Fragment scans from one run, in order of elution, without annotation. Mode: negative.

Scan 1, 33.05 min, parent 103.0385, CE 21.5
57.033=1.000,
59.049=0.283,
65.966=0.060,
103.039=0.111

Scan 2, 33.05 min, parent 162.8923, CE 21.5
80.065=0.021,
101.923=0.066,
118.991=0.027,
119.049=0.028,
148.090=0.023,
162.892=1.000

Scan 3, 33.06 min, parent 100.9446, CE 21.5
70.913=0.022,
100.945=1.000

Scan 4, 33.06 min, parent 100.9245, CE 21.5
99.924=0.328,
100.924=0.639,
100.932=1.000,
100.945=0.919

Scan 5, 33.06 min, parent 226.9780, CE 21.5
68.994=0.070,
112.984=1.000

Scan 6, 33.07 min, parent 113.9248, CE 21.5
59.049=0.044,
68.994=1.000,
69.998=0.883,
97.930=0.050,
113.925=0.274

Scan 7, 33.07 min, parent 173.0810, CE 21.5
59.012=0.057,
70.886=0.246,
70.891=0.074,
76.958=0.069,
78.953=0.079,
104.953=0.048,
111.080=0.656,
112.984=0.113,
130.979=0.052,
164.088=0.060,
173.081=1.000

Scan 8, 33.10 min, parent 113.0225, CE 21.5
59.049=0.019,
68.994=1.000

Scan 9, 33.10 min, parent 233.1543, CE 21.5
112.984=0.080,
126.120=0.015,
138.999=0.260,
153.906=0.015,
157.884=0.034,
158.893=0.034,
159.893=0.077,
188.942=0.053,
200.939=0.193,
201.940=0.172,
222.084=0.016,
226.911=0.016,
233.154=1.000

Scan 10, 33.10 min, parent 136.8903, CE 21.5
93.033=0.117,
93.044=0.103,
136.890=1.000

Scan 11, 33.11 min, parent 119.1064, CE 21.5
61.987=0.444,
100.924=1.000,
101.922=0.574

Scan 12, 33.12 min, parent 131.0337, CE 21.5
71.085=1.000,
85.064=0.293,
87.043=0.813,
99.924=0.512,
113.925=0.900,
131.034=0.427

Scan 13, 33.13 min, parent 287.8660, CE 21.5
95.103=0.012,
161.888=0.106,
198.996=0.011,
255.848=0.029,
255.876=1.000,
255.904=0.027,
256.875=0.014,
287.866=0.035

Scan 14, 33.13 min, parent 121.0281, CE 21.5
51.800=0.027,
52.066=0.030,
55.237=0.024,
69.578=0.028,
70.534=0.221,
71.649=0.025,
77.794=0.025,
98.138=0.029,
121.028=1.000

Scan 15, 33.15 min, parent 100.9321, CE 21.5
99.924=0.352,
100.924=0.601,
100.932=1.000,
100.945=0.848

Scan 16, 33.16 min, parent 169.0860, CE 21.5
58.079=0.032,
71.049=0.085,
123.080=0.057,
125.059=0.041,
125.096=1.000,
169.086=0.330

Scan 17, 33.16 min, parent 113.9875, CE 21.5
57.033=0.043,
59.049=0.043,
68.994=1.000,
69.998=0.888,
97.930=0.042,
113.988=0.167

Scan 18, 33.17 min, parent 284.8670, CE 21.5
68.930=0.013,
112.984=0.132,
158.889=0.082,
227.139=0.013,
252.877=1.000,
255.277=0.013,
284.867=0.041

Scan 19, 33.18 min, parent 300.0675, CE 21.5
68.994=0.055,
112.984=1.000,
140.971=0.037,
187.942=0.135,
211.939=0.129,
231.930=0.063,
243.929=0.102,
255.929=0.270,
263.890=0.051

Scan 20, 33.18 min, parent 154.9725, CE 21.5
58.990=0.102,
60.078=0.016,
60.986=0.275,
68.994=0.137,
79.003=0.018,
101.036=0.020,
111.043=0.017,
112.984=1.000,
154.972=0.030

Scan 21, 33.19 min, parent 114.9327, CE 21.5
66.896=0.036,
68.994=0.610,
69.998=0.030,
70.102=0.138,
71.013=0.039,
97.930=0.090,
99.924=0.282,
114.933=1.000

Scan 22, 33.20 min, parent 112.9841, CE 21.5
59.049=0.022,
68.994=1.000,
112.984=0.107

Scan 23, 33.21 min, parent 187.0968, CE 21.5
56.063=0.034,
59.012=0.030,
74.890=0.024,
99.924=0.038,
116.927=0.035,
125.096=0.466,
136.844=0.026,
142.897=0.172,
143.898=0.177,
158.892=0.219,
159.893=0.308,
187.097=1.000

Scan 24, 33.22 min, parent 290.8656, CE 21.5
69.879=0.043,
164.888=0.102,
258.876=1.000,
290.865=0.020

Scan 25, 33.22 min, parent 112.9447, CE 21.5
57.033=0.011,
59.049=0.019,
68.994=1.000

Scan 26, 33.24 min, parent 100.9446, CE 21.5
99.924=0.319,
100.924=0.543,
100.932=1.000,
100.945=0.773,
101.023=0.019

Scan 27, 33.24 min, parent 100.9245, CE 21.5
52.982=0.034,
94.948=0.034,
100.924=1.000

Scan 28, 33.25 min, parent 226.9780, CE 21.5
68.994=0.076,
112.984=1.000

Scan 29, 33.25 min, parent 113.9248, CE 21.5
51.047=0.017,
57.033=0.048,
59.049=0.052,
68.994=1.000,
69.998=0.856,
97.930=0.038,
109.147=0.014,
113.925=0.261

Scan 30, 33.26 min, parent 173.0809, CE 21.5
59.012=0.072,
76.957=0.052,
78.953=0.061,
86.863=0.058,
111.080=0.489,
112.984=0.158,
173.081=1.000

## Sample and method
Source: Solanum lycopersicum
Instrument: Thermo Q Exactive Plus Orbitrap
Sample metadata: method: C30 reversed phase, negative mode; strain: Moneymaker; treatment: hypoxia (48 h waterlogging); material: roots; extract: isopropanol/chloroform/methanol lipid extraction; chromatography: Reversed phase; Thermo Accucore C30 (150 x 2.1mm,2.6um)
Dataset: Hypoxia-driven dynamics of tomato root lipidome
